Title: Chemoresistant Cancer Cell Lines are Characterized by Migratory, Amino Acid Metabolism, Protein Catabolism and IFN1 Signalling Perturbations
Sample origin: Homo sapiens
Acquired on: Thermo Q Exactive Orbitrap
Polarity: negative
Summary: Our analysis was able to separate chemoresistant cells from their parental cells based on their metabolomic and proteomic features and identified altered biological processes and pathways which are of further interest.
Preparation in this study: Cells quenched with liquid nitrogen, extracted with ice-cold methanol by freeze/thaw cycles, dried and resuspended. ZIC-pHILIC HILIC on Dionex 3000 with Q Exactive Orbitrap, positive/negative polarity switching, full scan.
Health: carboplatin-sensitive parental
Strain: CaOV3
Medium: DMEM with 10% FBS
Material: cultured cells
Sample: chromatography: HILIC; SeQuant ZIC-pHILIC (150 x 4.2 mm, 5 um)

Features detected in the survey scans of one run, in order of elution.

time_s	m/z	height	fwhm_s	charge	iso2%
772	487.457	7.7e5	10	-	-
772	92.067	6.8e5	15	-	-
772	573.143	6.8e5	7	-	-
773	145.940	2.5e6	14	-	-
773	424.810	2.2e6	14	-	-
773	387.997	1.9e6	17	-	-
773	513.386	1.6e6	24	-	-
773	533.383	1.5e6	23	-	-
774	321.454	3.2e6	20	-	-
774	144.172	2.8e6	11	-	-
774	208.028	2.2e6	11	-	-
774	498.034	1.9e6	14	-	-
774	449.414	1.5e6	15	-	-
774	322.916	1.1e6	13	-	-
774	235.981	1.0e6	12	-	-
774	297.902	9.9e5	16	-	-
774	335.072	4.5e6	10	-	-
774	335.877	4.4e6	14	-	-
774	432.062	2.5e6	11	-	-
774	480.401	1.7e6	25	-	-
774	469.447	1.3e6	12	-	-
774	167.025	1.2e6	16	-	-
774	460.905	1.2e6	13	-	-
774	122.971	1.2e6	6	-	-
774	190.093	1.1e6	12	-	-
774	462.943	9.5e5	12	-	-
775	127.040	4.8e6	14	-	-
775	357.053	3.6e6	8	-	-
775	291.108	2.6e6	8	-	-
775	449.450	2.3e6	9	-	-
775	396.468	2.1e6	9	-	-
775	416.464	2.0e6	8	-	-
775	257.064	1.2e6	16	-	-
776	460.404	4.7e6	26	-	-
776	418.953	4.2e6	14	-	-
776	420.813	2.0e6	14	-	-
776	463.018	1.7e6	7	-	-
776	397.046	1.5e6	7	-	-
776	374.937	1.5e6	20	-	-
776	440.960	1.3e6	14	-	-
776	502.433	1.2e6	12	-	-
776	162.967	1.1e6	14	-	-
777	484.924	5.0e6	11	-	-
777	145.005	3.4e6	14	-	-
777	356.928	2.9e6	13	-	-
777	442.895	2.8e6	10	-	-
777	476.052	1.4e6	13	-	-
778	389.914	4.0e6	11	-	-
778	102.064	2.4e6	15	-	-
778	233.983	2.1e6	13	-	-
778	619.349	1.1e6	12	-	-
778	316.726	1.0e6	17	-	-
779	242.948	5.0e6	16	-	-
779	356.978	4.3e6	13	-	-
779	336.931	3.8e6	14	-	-
779	409.909	3.4e6	7	-	-
779	244.946	3.2e6	15	-	-
779	590.889	1.9e6	8	-	-
779	407.923	1.6e6	15	-	-
779	586.369	1.4e6	16	-	-
779	301.458	1.4e6	21	-	-
779	908.783	1.3e6	7	-	-
779	276.799	1.1e6	39	-	-
780	290.088	1.0e6	26	-	-
780	943.798	8.4e5	6	-	-
781	256.236	7.8e5	36	-	-
782	566.368	1.8e6	9	-	-
782	173.006	1.6e6	65	-	-
782	348.073	1.0e6	8	-	-
782	639.351	8.8e5	13	-	-
783	212.999	1.3e6	36	-	-
783	168.961	7.4e5	32	-	-
783	491.405	7.0e5	6	-	-
784	105.019	2.8e6	13	-	-
784	326.091	2.2e6	14	-	-
784	381.699	1.4e6	26	-	-
784	138.860	5.9e5	5	-	-
784	305.763	8.4e5	8	-	-
784	340.945	8.3e5	43	-	-
784	114.056	7.5e5	26	-	-
785	427.920	6.5e5	13	-	-
787	401.663	8.0e5	15	-	-
788	387.693	1.0e6	30	-	-
788	173.093	9.2e5	13	-	-
788	301.767	8.8e5	36	-	-
788	474.628	7.0e5	15	-	-
789	296.080	8.4e5	18	-	-
789	297.767	6.8e5	19	-	-
789	535.859	6.2e5	26	-	-
792	224.803	6.8e5	13	-	-
792	472.630	5.9e5	24	-	-
793	409.885	1.2e6	17	-	-
793	267.025	9.6e5	11	-	-
793	394.971	5.7e5	8	-	-
793	295.769	9.8e5	16	-	-
793	206.836	9.3e5	15	-	-
793	150.999	8.3e5	68	-	-
793	226.801	5.7e5	12	-	-
794	245.043	5.2e6	14	1	-
794	163.963	1.1e6	79	-	-
794	320.092	9.1e5	14	-	-
794	725.804	5.9e5	22	-	-
795	289.007	5.7e5	14	-	-
796	652.813	1.0e6	19	-	-
796	758.771	8.7e5	17	-	-
796	613.297	8.0e5	23	-	-
796	474.360	5.8e5	25	-	-
797	334.880	1.1e6	9	-	-
797	390.378	1.0e6	5	2	-
797	118.897	8.2e5	26	-	-
798	686.099	8.2e5	13	-	-
798	334.918	7.9e5	5	-	-
798	683.438	7.7e5	15	-	-
799	749.759	9.8e5	12	-	-
799	760.751	8.2e5	11	-	-
799	739.260	6.3e5	5	-	-
799	580.314	6.2e5	24	-	-
799	756.807	6.0e5	7	-	-
800	187.866	2.1e6	46	-	-
800	234.981	1.6e6	74	-	-
800	307.114	1.3e6	23	-	-
800	331.555	1.2e6	8	-	-
800	707.768	8.1e5	13	-	-
800	800.770	6.9e5	31	-	-
801	228.908	8.9e5	25	-	-
801	719.261	7.6e5	17	-	-
801	866.715	6.2e5	18	-	-
802	91.638	6.7e5	16	-	-
802	102.056	6.0e5	12	-	-
803	129.017	2.8e6	124	-	-
803	183.139	7.8e5	16	-	-
803	664.116	8.6e5	15	-	-
803	666.280	5.7e5	15	-	-
804	864.721	6.5e5	19	-	-
805	309.995	9.3e5	12	-	-
805	560.315	6.8e5	30	-	-
806	176.071	8.7e5	17	-	-
806	822.752	7.5e5	12	-	-
806	591.817	6.9e5	17	-	-
806	459.949	5.9e5	14	-	-
807	96.988	1.5e6	31	-	-
807	375.967	1.1e6	17	-	-
807	587.895	7.4e5	15	-	-
807	123.971	6.7e5	57	-	-
807	91.638	6.5e5	35	-	-
807	647.873	6.0e5	23	-	-
808	481.931	1.1e6	12	-	-
808	186.020	6.6e5	19	-	-
809	270.003	1.2e6	13	-	-
809	415.959	8.0e5	20	-	-
809	428.898	6.4e5	42	-	-
809	204.031	5.8e5	15	-	-
810	248.021	1.2e6	13	-	-
810	152.978	9.4e5	20	-	-
810	307.002	8.5e5	19	-	-
810	310.973	7.5e5	16	-	-
811	180.059	2.4e6	24	-	-
811	94.980	1.4e6	12	-	-
811	426.923	1.4e6	15	-	-
811	280.963	1.1e6	24	-	-
811	320.955	1.1e6	19	-	-
811	285.799	1.1e6	30	-	-
811	574.881	1.1e6	26	-	-
811	312.952	1.1e6	23	-	-
811	518.930	1.0e6	14	-	-
811	389.087	8.8e5	15	-	-
811	194.988	6.3e5	23	-	-
811	384.935	5.8e5	23	-	-
812	367.105	3.9e6	15	1	-
812	696.777	2.3e6	29	-	-
812	780.759	1.7e6	29	-	-
812	149.045	1.4e6	21	-	-
812	342.963	1.3e6	19	-	-
812	758.761	1.0e6	29	-	-
812	494.870	9.8e5	16	-	-
812	322.935	8.9e5	23	-	-
812	664.913	8.7e5	13	-	-
812	263.038	7.6e5	19	-	-
812	205.009	7.5e5	17	-	-
812	605.882	7.0e5	22	-	-
812	700.855	6.9e5	14	-	-
812	742.847	6.2e5	25	-	-
812	411.068	6.1e5	14	-	-
813	479.908	1.7e6	19	-	-
813	214.991	1.3e6	19	-	-
813	366.108	1.2e6	15	-	-
813	111.006	1.0e6	17	-	-
813	334.918	9.8e5	9	-	-
813	470.909	7.9e5	19	-	-
813	585.872	7.5e5	22	-	-
813	432.369	6.5e5	21	-	-
813	496.948	3.5e6	20	1	-
813	143.035	2.9e6	23	-	-
813	112.985	2.2e6	19	-	-
813	580.930	1.9e6	17	1	-
813	390.984	1.5e6	22	-	-
813	521.897	1.4e6	17	-	-
813	258.981	1.2e6	19	-	-
813	468.917	1.2e6	22	-	-
813	193.009	8.2e5	16	-	-
813	87.009	7.6e5	28	-	-
813	298.973	7.6e5	19	-	-
813	157.011	7.4e5	12	-	-
813	495.051	6.4e5	12	-	-
813	527.948	5.9e5	7	-	-
813	323.078	5.8e5	11	-	-
814	139.001	2.7e6	20	-	-
814	315.093	2.5e6	13	-	-
814	474.966	2.4e6	22	1	-
814	364.945	2.3e6	21	-	-
814	101.024	2.2e6	24	-	-
814	201.038	2.1e6	21	-	-
814	131.035	1.4e6	20	-	-
814	510.908	9.6e5	19	-	-
814	708.876	9.2e5	10	-	-
814	658.864	7.2e5	21	-	-
815	652.785	3.4e6	23	-	-
815	245.027	2.3e6	18	-	-
815	216.970	1.9e6	30	-	-
815	352.945	1.6e6	19	-	-
815	563.890	1.3e6	17	-	-
815	616.872	9.2e5	25	-	-
815	269.087	8.0e5	17	-	-
815	154.996	6.9e5	17	-	-
815	669.856	6.7e5	20	-	-
815	236.999	6.2e5	21	-	-
815	1182.631	6.1e5	16	-	-
816	119.035	1.9e6	28	-	-
816	264.046	1.7e6	15	-	-
816	437.917	1.7e6	25	-	-
816	488.441	9.1e5	14	-	-
816	602.912	8.6e5	16	-	-
816	282.942	6.5e5	22	-	-
816	400.021	6.3e5	15	-	-
816	538.938	6.2e5	5	-	-
817	113.024	3.9e6	22	1	-
817	430.031	2.3e6	16	-	-
817	674.796	2.2e6	64	-	-
817	408.049	1.6e6	14	-	-
817	558.948	1.5e6	18	-	-
817	457.440	1.5e6	15	-	-
817	388.906	1.3e6	14	-	-
817	514.013	1.3e6	16	-	-
817	597.996	1.1e6	13	-	-
817	727.779	8.2e5	7	-	-
817	244.965	7.5e5	19	-	-
817	510.422	7.3e5	18	-	-
817	130.051	6.5e5	16	-	-
817	686.894	6.1e5	18	-	-
817	181.060	5.8e5	18	-	-
818	802.742	3.2e6	66	-	-
818	285.020	1.5e6	20	-	-
818	272.075	1.5e6	14	-	-
818	446.449	1.4e6	13	-	-
818	386.927	1.2e6	20	-	-
819	412.966	1.7e6	19	-	-
819	386.067	1.2e6	17	-	-
819	490.899	8.9e5	26	-	-
819	552.900	7.2e5	20	-	-
819	334.050	6.7e5	9	-	-
819	124.972	6.0e5	29	-	-
819	288.991	5.8e5	23	-	-
820	364.060	2.6e6	15	-	-
820	373.458	7.9e5	15	-	-
820	452.014	7.3e5	19	-	-
820	759.177	6.9e5	18	-	-
820	627.863	6.8e5	27	-	-
820	290.088	6.4e5	15	-	-
820	393.467	6.0e5	16	-	-
821	415.450	1.1e6	12	-	-
821	362.467	9.4e5	13	-	-
821	499.432	7.5e5	21	-	-
821	435.459	6.3e5	11	-	-
821	484.003	6.0e5	16	-	-
821	389.453	5.8e5	9	-	-
822	324.067	1.4e6	17	-	-
822	492.032	1.4e6	13	-	-
822	390.077	9.8e5	15	-	-
822	468.431	7.4e5	17	-	-
823	404.458	1.2e6	16	-	-
823	160.061	1.2e6	16	-	-
823	547.826	9.6e5	62	-	-
823	252.722	7.2e5	19	-	-
823	950.689	6.0e5	5	-	-
823	379.085	2.4e6	21	2	-
823	87.008	1.7e6	10	-	-
823	471.438	6.0e5	20	-	-
824	196.866	3.8e6	78	-	-
824	167.021	1.4e6	16	-	-
824	116.934	1.1e6	9	-	-
824	357.987	8.1e5	15	-	-
824	864.731	8.1e5	6	-	-
824	203.868	5.9e5	18	-	-
825	374.043	1.3e6	14	-	-
825	808.057	8.3e5	16	-	-
825	760.751	8.2e5	8	-	-
825	346.055	6.5e5	15	-	-
826	252.388	1.6e6	18	-	-
826	292.041	1.4e6	15	-	-
826	232.020	1.3e6	14	-	-
826	663.104	1.3e6	18	-	-
826	398.004	1.2e6	13	-	-
826	509.489	8.6e5	15	-	-
826	513.429	7.0e5	15	-	-
826	542.462	6.7e5	23	-	-
826	781.160	6.5e5	15	-	-
826	205.867	6.2e5	32	-	-
827	531.470	1.4e6	13	-	-
827	436.045	1.2e6	12	-	-
827	563.990	1.1e6	14	-	-
827	460.448	8.9e5	12	-	-
827	540.053	8.5e5	16	-	-
827	669.955	8.3e5	12	-	-
827	830.038	7.7e5	15	-	-
827	480.008	7.1e5	15	-	-
827	478.990	7.0e5	20	-	-
828	684.082	2.6e6	15	-	-
828	87.008	2.1e6	7	-	-
828	114.936	2.0e6	56	-	-
828	352.062	1.5e6	15	-	-
828	542.008	1.0e6	15	-	-
828	825.934	9.2e5	11	-	-
828	210.038	6.8e5	13	-	-
829	724.075	2.3e6	17	1	-
829	232.980	1.0e6	13	-	-
829	647.973	7.3e5	14	-	-
829	513.328	7.3e5	57	-	-
829	520.026	7.0e5	14	-	-
829	310.103	6.9e5	17	-	-
829	931.897	6.6e5	13	-	-
829	531.027	5.9e5	11	-	-
830	478.489	2.1e6	16	-	-
830	467.499	1.7e6	10	-	-
830	314.023	1.6e6	14	-	-
830	520.480	1.3e6	15	-	-
830	152.996	1.2e6	12	-	-
830	320.934	1.1e6	14	-	-
830	781.971	1.0e6	12	-	-
830	728.382	9.9e5	10	-	-
830	591.419	9.1e5	11	-	-
830	121.040	8.7e5	22	-	-
830	686.392	7.7e5	13	-	-
830	100.040	7.2e5	13	-	-
830	719.363	7.1e5	7	-	-
830	524.420	7.1e5	12	-	-
830	258.960	7.0e5	14	-	-
830	781.367	6.8e5	9	-	-
830	604.009	6.8e5	15	-	-
830	486.060	6.6e5	13	-	-
830	502.439	6.5e5	17	-	-
830	228.913	5.9e5	6	-	-
830	429.447	5.8e5	13	-	-
831	402.077	4.5e6	12	-	-
831	662.101	4.3e6	15	-	-
831	635.988	2.4e6	14	-	-
831	657.971	2.1e6	13	-	-
831	458.026	1.4e6	15	-	-
831	803.952	1.2e6	13	-	-
831	220.082	1.0e6	16	-	-
831	369.120	8.9e5	9	-	-
831	625.990	8.4e5	11	-	-
831	392.054	8.4e5	15	-	-
831	207.004	8.2e5	15	-	-
831	226.048	8.0e5	14	-	-
831	580.428	6.8e5	9	-	-
831	633.409	6.6e5	5	-	-
831	604.462	5.7e5	10	-	-
832	192.988	5.0e6	13	-	-
832	530.024	4.3e6	14	-	-
832	340.077	4.2e6	13	1	-
832	508.042	3.2e6	12	-	-
832	309.102	2.9e6	15	-	-
832	573.987	2.3e6	8	-	-
832	214.970	1.9e6	12	-	-
832	741.951	1.7e6	13	-	-
832	719.969	1.7e6	12	-	-
832	592.024	1.7e6	14	-	-
832	219.004	1.5e6	12	-	-
832	468.024	1.4e6	11	-	-
832	975.861	1.3e6	12	-	-
832	746.058	1.1e6	16	-	-
832	451.328	1.1e6	19	-	-
832	1165.807	1.0e6	15	-	-
832	685.086	8.5e5	14	-	-
832	425.506	8.4e5	8	-	-
832	254.962	7.8e5	9	-	-
832	584.452	7.8e5	14	-	-
832	615.454	7.5e5	13	-	-
832	298.952	7.5e5	14	-	-
832	909.915	6.7e5	8	-	-
832	482.429	6.3e5	13	-	-
832	476.436	5.9e5	11	-	-
833	424.059	5.0e6	14	1	-
833	362.059	2.3e6	13	-	-
833	256.095	2.2e6	14	-	-
833	697.987	1.5e6	12	-	-
833	197.022	1.5e6	13	-	-
833	489.480	1.4e6	17	-	-
833	254.988	1.4e6	10	-	-
833	276.970	1.3e6	12	-	-
